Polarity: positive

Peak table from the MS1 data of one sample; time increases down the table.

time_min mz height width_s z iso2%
10.31 367.139 2.0e1 6 - -
10.32 497.301 2.9e1 4 - -
10.32 143.062 9.1e0 4 - -
10.32 141.963 5.1e1 5 - -
10.32 700.356 2.5e1 4 - -
10.34 111.982 2.1e1 4 - -
10.34 243.883 1.3e1 8 - -
10.35 141.958 5.4e1 11 - -
10.35 730.281 2.9e1 5 - -
10.35 158.003 1.5e1 7 - -
10.35 335.251 1.3e1 9 - -
10.35 153.972 1.0e1 7 - -
10.36 113.010 1.1e1 4 - -
10.37 139.988 2.6e1 10 - -
10.37 354.277 1.2e1 4 - -
10.38 367.150 1.6e1 5 - -
10.38 142.975 8.1e0 6 - -
10.39 159.960 1.2e1 4 - -
10.40 100.505 2.8e1 9 - -
10.40 497.300 1.8e1 4 - -
10.41 353.265 5.8e1 15 - -
10.41 100.508 2.5e1 3 - -
10.41 366.152 1.5e1 5 - -
10.43 186.958 5.8e1 17 - -
10.43 115.963 2.8e1 13 - -
10.43 731.258 1.0e1 3 - -
10.45 112.515 1.6e1 14 - -
10.45 169.973 1.5e1 11 - -
10.46 143.959 2.4e1 8 - -
10.47 139.984 2.8e1 5 - -
10.47 154.990 1.5e1 7 - -
10.47 540.289 1.4e1 6 - -
10.47 126.958 9.4e0 9 - -
10.48 141.961 4.3e1 4 - -
10.49 354.264 1.1e1 4 - -
10.49 145.927 9.1e0 5 - -
10.51 154.985 1.4e1 5 - -
10.51 617.231 1.0e1 4 - -
10.53 110.017 4.7e1 86 - -
10.53 111.518 2.4e1 41 - -
10.53 157.998 1.1e1 5 - -
10.54 476.272 6.5e1 4 - -
10.54 141.956 3.6e1 4 - -
10.54 353.259 3.3e1 4 - -
10.55 117.955 1.1e1 5 - -
10.56 113.013 1.2e1 14 - -
10.56 142.965 9.3e0 4 - -
10.58 186.960 5.6e1 10 - -
10.58 115.961 2.7e1 14 - -
10.58 145.952 1.1e1 3 - -
10.59 731.263 9.1e0 5 - -
10.60 182.981 1.6e1 9 - -
10.61 101.072 1.3e1 4 - -
10.62 158.001 1.6e1 13 - -
10.63 184.983 3.2e1 7 - -
10.64 130.964 3.7e1 5 - -
10.64 699.348 3.7e1 6 - -
10.65 130.000 1.1e1 2 - -
10.65 730.278 1.4e1 7 1 -
10.67 145.952 1.2e1 4 - -
10.68 111.982 2.0e1 9 - -
10.69 141.962 5.0e1 12 - -
10.69 353.271 3.1e1 9 - -
10.69 154.986 1.3e1 5 - -
10.71 130.967 4.2e1 8 - -
10.71 114.965 1.1e1 6 - -
10.71 159.962 1.2e1 3 - -
10.71 102.031 8.1e0 3 - -
10.72 143.959 2.7e1 12 - -
10.72 100.012 1.1e1 4 - -
10.73 153.981 1.2e1 5 - -
10.73 140.994 1.1e1 5 - -
10.74 520.320 2.3e1 3 - -
10.74 157.080 1.5e1 3 - -
10.76 169.976 1.4e1 8 - -
10.76 236.932 8.1e0 4 - -
10.76 476.270 4.4e1 5 1 -
10.77 141.958 5.5e1 10 - -
10.77 476.277 5.4e1 5 - -
10.78 154.981 1.4e1 4 - -
10.78 112.514 1.2e1 3 - -
10.79 139.986 3.5e1 7 - -
10.80 241.883 2.9e1 4 - -
10.80 101.069 1.7e1 3 - -
10.80 159.963 1.0e1 4 - -
10.82 111.982 2.3e1 8 - -
10.82 115.961 2.1e1 3 - -
10.83 182.981 1.6e1 5 - -
10.84 158.006 1.6e1 6 - -
10.86 139.984 3.5e1 7 - -
10.86 130.962 3.4e1 4 - -
10.86 112.959 2.1e1 17 - -
10.86 113.012 1.5e1 9 - -
10.87 521.277 8.1e0 3 - -
10.87 140.989 1.5e1 4 - -
10.87 101.005 9.1e0 5 - -
10.88 186.956 5.0e1 11 - -
10.88 154.988 2.0e1 4 - -
10.88 153.975 1.0e1 3 - -
10.88 163.990 9.1e0 4 - -
10.89 184.982 2.8e1 5 - -
10.89 143.956 2.2e1 7 - -
10.89 115.966 1.8e1 3 - -
10.91 130.965 3.6e1 34 - -
10.91 241.884 3.2e1 4 - -
10.91 112.960 1.5e1 4 - -
10.91 145.926 1.2e1 3 - -
10.92 111.520 2.2e1 7 - -
10.92 114.972 1.0e1 4 - -
10.93 157.085 1.2e1 5 - -
10.93 113.016 1.1e1 6 - -
10.94 111.978 2.2e1 5 - -
10.95 139.990 3.6e1 5 - -
10.95 115.961 2.7e1 3 - -
10.95 182.983 1.8e1 3 - -
10.96 143.959 2.9e1 6 - -
10.97 143.065 9.1e0 3 - -
10.98 141.962 5.3e1 9 - -
10.99 171.990 1.0e1 5 - -
11.00 277.214 4.9e1 8 - -
11.01 186.954 4.5e1 7 - -
11.01 182.975 1.8e1 3 - -
11.02 169.981 1.2e1 4 - -
11.03 111.520 2.8e1 5 - -
11.04 157.080 1.7e1 5 - -
11.04 102.029 8.8e0 10 - -
11.04 223.987 8.1e0 4 - -
11.05 158.003 1.1e1 4 - -
11.07 111.979 1.8e1 8 - -
11.07 113.014 1.6e1 20 - -
11.08 128.948 3.9e1 5 - -
11.08 101.071 1.1e1 6 - -
11.09 241.878 1.9e1 6 - -
11.09 172.977 1.2e1 7 - -
11.09 243.881 9.0e0 4 - -
11.10 303.874 9.8e0 4 - -
11.11 186.954 4.0e1 4 - -
11.11 469.225 2.3e1 6 - -
11.11 258.884 1.4e1 5 - -
11.12 559.170 1.6e1 3 - -
11.13 169.977 1.8e1 5 - -
11.15 505.256 5.4e1 5 - -
11.15 128.952 4.1e1 5 - -
11.16 334.243 5.2e1 12 - -
11.16 100.006 1.0e1 4 - -
11.18 527.232 6.6e1 13 - -
11.18 154.995 2.1e1 4 - -
11.18 558.160 1.9e1 5 - -
11.19 243.884 1.2e1 5 - -
11.20 487.242 3.7e1 5 - -
11.21 112.965 1.9e1 6 - -
11.21 117.957 1.1e1 10 - -
11.22 528.225 1.6e1 5 - -
11.24 115.965 2.2e1 13 - -
11.24 287.634 1.1e1 4 - -
11.25 139.988 4.1e1 12 - -
11.25 601.266 1.2e1 7 - -
11.26 184.984 3.2e1 12 - -
11.27 186.960 4.5e1 2 - -
11.27 620.249 1.1e1 5 - -
11.28 479.290 5.2e1 10 - -
11.28 542.312 3.6e1 3 1 -
11.28 636.196 8.3e0 3 - -
11.29 561.261 1.0e1 5 - -
11.30 143.062 9.6e0 6 - -
11.31 100.009 1.4e1 23 - -
11.31 579.273 5.9e1 8 - -
11.31 154.989 2.1e1 7 - -
11.31 112.516 1.7e1 28 - -
11.32 633.184 2.4e1 4 - -
11.32 452.242 2.3e1 7 - -
11.32 165.982 1.2e1 11 - -
11.32 145.932 1.0e1 3 - -
11.33 113.964 5.8e1 10 - -
11.34 240.099 1.5e1 4 - -
11.34 157.084 1.4e1 5 - -
11.35 580.272 2.4e1 4 - -
11.36 101.068 1.4e1 4 - -
11.36 159.965 1.7e1 6 - -
11.37 145.951 1.3e1 4 - -
11.38 469.227 2.6e1 3 - -
11.38 580.282 1.4e1 4 - -
11.39 141.957 5.1e1 6 - -
11.39 353.265 4.1e1 13 - -
11.39 158.002 1.2e1 3 - -
11.40 537.305 4.3e1 7 - -
11.41 529.247 1.9e1 2 - -
11.41 142.986 1.3e1 3 - -
11.42 241.878 2.1e1 5 - -
11.42 172.973 1.2e1 5 - -
11.42 333.237 3.8e1 9 - -
11.42 635.203 1.4e1 4 - -
11.42 111.979 1.3e1 3 - -
11.43 469.235 3.7e1 3 - -
11.43 101.071 1.2e1 7 - -
11.44 130.968 3.2e1 5 - -
11.44 112.515 2.1e1 17 - -
11.44 157.079 1.4e1 4 - -
11.44 243.877 1.2e1 6 - -
11.44 242.881 8.1e0 4 - -
11.44 259.208 8.1e0 7 - -
11.46 507.258 2.1e1 5 - -
11.46 452.233 1.3e1 4 - -
11.46 354.265 1.2e1 5 - -
11.46 100.012 1.1e1 3 - -
11.46 528.232 9.1e0 3 - -
11.47 487.239 5.0e1 6 - -
11.47 479.295 4.3e1 5 - -
11.47 337.269 1.5e1 5 - -
11.47 261.216 9.2e0 4 - -
11.48 559.161 1.1e1 5 - -
11.49 113.963 5.1e1 27 1 40
11.50 141.960 5.0e1 5 - -
11.50 505.271 1.3e1 6 - -
11.50 401.275 1.1e1 4 - -
11.51 115.966 2.9e1 12 - -
11.51 165.991 1.1e1 5 - -
11.53 333.242 3.0e1 5 - -
11.53 528.228 1.6e1 3 - -
11.53 558.157 1.6e1 4 - -
11.54 113.012 1.8e1 12 - -
11.54 561.173 1.2e1 6 - -
11.55 542.321 2.3e1 8 - -
11.55 489.274 1.2e1 7 - -
11.55 560.173 1.1e1 3 - -
11.56 353.268 4.5e1 4 - -
11.57 140.992 1.8e1 6 - -
11.58 522.334 3.4e1 6 - -
11.58 157.081 2.2e1 7 - -
11.58 619.241 1.3e1 6 1 -
11.58 243.881 1.1e1 3 - -
11.59 489.253 1.2e1 3 - -
11.59 117.956 1.1e1 9 - -
11.61 140.997 2.3e1 5 - -
11.61 113.014 1.8e1 6 - -
11.63 111.978 1.2e1 4 - -
11.63 497.313 9.2e0 5 - -
11.63 138.972 9.1e0 6 - -
11.64 597.300 2.0e1 6 - -
11.64 110.517 8.1e0 6 - -
11.64 353.263 6.6e1 10 - -
11.64 579.266 2.3e1 4 - -
11.64 112.956 2.2e1 4 - -
11.65 143.958 3.9e1 8 - -
11.65 261.217 2.2e1 5 - -
11.65 101.068 1.5e1 18 - -
11.67 141.960 5.9e1 18 - -
11.68 537.293 5.8e1 10 - -
11.68 186.953 3.4e1 6 - -
11.69 241.877 2.1e1 4 - -
11.69 354.272 2.1e1 5 - -
11.69 125.968 1.1e1 7 - -
11.70 100.008 1.1e1 9 - -
11.71 184.983 3.0e1 6 - -
11.72 337.272 2.8e1 6 - -
11.74 115.967 2.2e1 4 - -
11.74 261.212 8.1e0 4 - -
11.75 279.227 2.0e1 2 - -
11.75 128.947 3.3e1 5 - -
11.78 139.986 4.6e1 14 - -
11.79 101.503 1.1e1 8 - -
11.80 140.994 2.4e1 8 - -
11.80 140.955 1.3e1 5 - -
11.81 522.271 2.5e1 8 - -
11.82 130.965 2.8e1 33 - -
11.83 112.959 1.7e1 6 - -
11.83 169.980 8.6e0 4 - -
11.84 260.885 8.1e0 5 - -
11.85 117.958 1.4e1 7 - -
11.87 165.976 9.7e0 8 - -
11.88 139.985 4.6e1 10 - -
11.88 489.255 1.5e1 5 - -
11.90 142.992 1.1e1 4 - -
11.91 433.243 1.1e1 2 - -
11.92 186.958 4.8e1 10 - -
11.92 112.515 2.3e1 19 - -
11.93 124.954 8.5e0 4 - -
11.94 241.880 2.1e1 10 - -
11.94 284.913 8.1e0 5 - -
11.96 223.985 1.6e1 5 - -
11.97 157.083 1.8e1 14 - -
11.97 101.069 1.2e1 6 - -
11.97 577.380 1.1e1 4 - -
11.97 184.981 4.2e1 15 1 -
11.99 128.950 3.1e1 22 - -
11.99 143.073 1.5e1 4 - -
12.00 498.373 1.0e1 3 - -
12.01 158.960 6.6e1 9 - -
12.01 111.517 3.4e1 55 - -
12.02 291.252 2.4e1 3 - -
12.02 143.959 3.9e1 20 - -
12.02 352.302 2.0e1 3 - -
12.02 243.878 1.6e1 5 - -
12.02 529.404 1.4e1 4 - -
12.03 489.328 5.1e1 6 - -
12.03 113.962 4.2e1 31 - -
12.03 100.504 4.1e1 7 - -
12.03 410.341 2.6e1 4 - -
12.04 110.016 3.5e1 19 - -
12.04 169.977 1.3e1 3 - -
12.05 533.362 2.5e1 6 - -
12.05 269.210 2.5e1 10 - -
12.06 182.964 3.1e1 4 - -
12.06 533.354 2.9e1 11 - -
12.07 484.376 5.8e1 9 - -
12.07 498.387 2.0e1 7 - -
12.08 440.355 6.2e1 9 - -
12.08 291.247 3.0e1 8 - -
12.08 485.373 2.2e1 4 - -
12.08 396.327 4.9e1 10 - -
12.08 423.325 3.2e1 8 - -
12.08 490.316 1.3e1 4 - -
12.08 529.395 1.3e1 3 - -
12.08 313.901 1.2e1 2 - -
12.08 101.068 1.1e1 4 - -
12.09 379.299 6.6e1 12 - -
12.09 410.347 3.5e1 3 - -
12.09 459.330 3.0e1 5 - -
12.09 140.994 2.6e1 18 - -
12.09 322.288 1.9e1 5 - -
12.10 489.332 5.3e1 6 - -
12.10 314.239 2.2e1 5 - -
12.10 337.288 9.1e0 6 - -
12.11 397.331 1.6e1 5 - -
12.11 114.965 1.1e1 5 - -
12.12 371.271 4.7e1 10 - -
12.12 366.327 4.0e1 3 - -
12.12 113.015 2.0e1 5 - -
12.13 489.342 4.6e1 3 - -
12.13 446.313 2.9e1 10 - -
12.13 156.985 1.6e1 8 - -
12.13 424.348 2.4e1 4 - -
12.13 165.984 1.8e1 6 - -
12.14 243.885 2.0e1 4 - -
12.14 137.962 1.3e1 4 - -
12.15 327.250 2.7e1 9 - -
12.15 416.299 1.8e1 5 - -
12.15 460.320 9.1e0 4 - -
12.16 157.997 1.2e1 4 - -
12.17 184.983 4.5e1 12 - -
12.18 415.302 5.0e1 9 - -
12.18 459.323 2.4e1 6 - -
12.19 117.959 1.3e1 5 - -
12.19 497.335 5.5e1 6 - -
12.19 327.246 3.7e1 7 - -
12.19 144.983 1.2e1 7 - -
12.19 142.988 1.1e1 3 - -
12.19 142.961 8.1e0 5 - -
12.20 277.182 2.6e1 5 - -
12.21 158.960 6.3e1 39 - -
12.21 454.297 5.4e1 5 - -
12.22 415.298 4.5e1 4 - -
12.22 537.327 8.1e0 5 - -
12.24 101.069 1.3e1 5 - -
12.24 256.910 8.1e0 6 - -
12.25 154.974 2.3e1 6 - -
12.25 140.956 1.3e1 4 - -
12.26 110.018 3.2e1 3 - -
12.26 159.962 1.3e1 3 - -
12.27 130.965 2.0e1 10 - -
12.27 405.252 1.3e1 7 - -
12.28 522.353 5.7e1 4 - -
12.30 141.954 4.5e1 5 - -
12.30 115.964 3.2e1 38 - -
12.30 100.011 1.7e1 18 - -
12.30 140.950 1.4e1 3 - -
12.30 157.996 1.0e1 4 - -
12.30 154.967 2.5e1 8 - -
12.32 149.950 1.3e1 2 - -
12.32 101.506 1.0e1 9 - -
12.33 140.994 3.4e1 4 - -
12.33 291.886 8.1e0 3 - -
12.35 244.883 1.0e1 4 - -
12.36 128.948 2.4e1 12 - -
12.36 141.988 1.8e1 6 - -
12.36 125.960 1.0e1 4 - -
12.37 141.959 6.0e1 12 - -
12.37 130.966 1.7e1 7 - -
12.38 101.070 1.5e1 8 - -
12.38 111.981 1.1e1 5 - -
12.40 165.985 1.9e1 5 - -
12.41 165.990 2.0e1 4 - -
12.41 108.020 1.1e1 3 - -
12.41 110.017 3.2e1 27 - -
12.42 243.883 1.7e1 3 - -
12.43 139.988 5.2e1 5 - -
12.43 335.252 1.7e1 5 - -
12.46 113.962 4.4e1 16 - -
12.46 140.953 2.2e1 3 - -
12.46 142.991 1.5e1 6 - -
12.46 117.957 1.0e1 9 - -
12.46 143.958 5.1e1 26 - -
12.46 102.028 1.2e1 7 - -
12.48 101.067 1.9e1 4 - -
12.48 327.237 1.5e1 5 - -
12.49 101.011 1.0e1 8 - -
12.49 138.968 8.6e0 5 - -
12.50 140.992 3.4e1 7 - -
12.50 128.952 2.5e1 7 - -
12.51 108.962 1.1e1 5 - -
